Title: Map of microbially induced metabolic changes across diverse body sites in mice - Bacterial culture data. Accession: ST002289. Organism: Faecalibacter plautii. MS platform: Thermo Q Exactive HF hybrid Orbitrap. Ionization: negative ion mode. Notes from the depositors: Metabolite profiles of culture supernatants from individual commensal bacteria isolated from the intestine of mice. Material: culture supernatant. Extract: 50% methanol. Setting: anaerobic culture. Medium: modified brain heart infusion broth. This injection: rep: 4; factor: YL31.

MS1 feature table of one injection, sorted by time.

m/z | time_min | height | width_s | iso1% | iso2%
315.035 | 6.82 | 9.5e4 | 5 | 12 | 34
294.802 | 6.82 | 8.2e4 | 14 | - | -
304.831 | 6.82 | 7.6e4 | 8 | - | -
302.834 | 6.82 | 7.0e4 | 9 | - | -
346.815 | 6.82 | 6.8e4 | 6 | - | -
222.867 | 6.82 | 6.5e4 | 15 | - | -
338.784 | 6.82 | 5.1e4 | 11 | - | -
344.818 | 6.82 | 5.0e4 | 8 | - | -
296.799 | 6.82 | 4.3e4 | 14 | - | -
235.108 | 6.82 | 4.2e4 | 6 | - | -
370.821 | 6.82 | 3.4e4 | 8 | - | -
232.896 | 6.82 | 3.1e4 | 8 | - | -
279.058 | 6.82 | 3.1e4 | 6 | - | -
396.742 | 6.82 | 3.1e4 | 10 | - | -
404.774 | 6.82 | 3.0e4 | 6 | - | -
282.822 | 6.82 | 2.5e4 | 11 | - | -
360.792 | 6.82 | 2.5e4 | 7 | - | -
412.806 | 6.82 | 2.3e4 | 6 | - | -
417.216 | 6.82 | 2.3e4 | 6 | - | -
402.777 | 6.82 | 2.2e4 | 6 | - | -
340.781 | 6.82 | 2.0e4 | 12 | - | -
174.864 | 6.82 | 1.8e4 | 9 | - | -
394.975 | 6.82 | 1.7e4 | 6 | - | -
406.771 | 6.82 | 1.7e4 | 7 | - | -
462.732 | 6.82 | 1.5e4 | 6 | - | -
472.761 | 6.82 | 1.3e4 | 6 | - | -
556.311 | 6.82 | 1.2e4 | 8 | - | -
480.703 | 6.82 | 1.1e4 | 5 | - | -
405.004 | 6.82 | 1.1e4 | 3 | - | -
331.009 | 6.82 | 1.1e4 | 3 | - | -
128.877 | 6.83 | 9.5e4 | 11 | - | -
257.956 | 6.83 | 9.3e4 | 3 | - | -
356.844 | 6.83 | 6.5e4 | 8 | - | -
325.064 | 6.83 | 3.1e4 | 8 | - | -
348.813 | 6.83 | 3.1e4 | 6 | - | -
362.789 | 6.83 | 2.7e4 | 10 | - | -
293.149 | 6.83 | 2.6e4 | 6 | - | -
430.776 | 6.83 | 1.9e4 | 7 | - | -
428.779 | 6.83 | 1.6e4 | 7 | - | -
364.786 | 6.83 | 1.5e4 | 9 | - | -
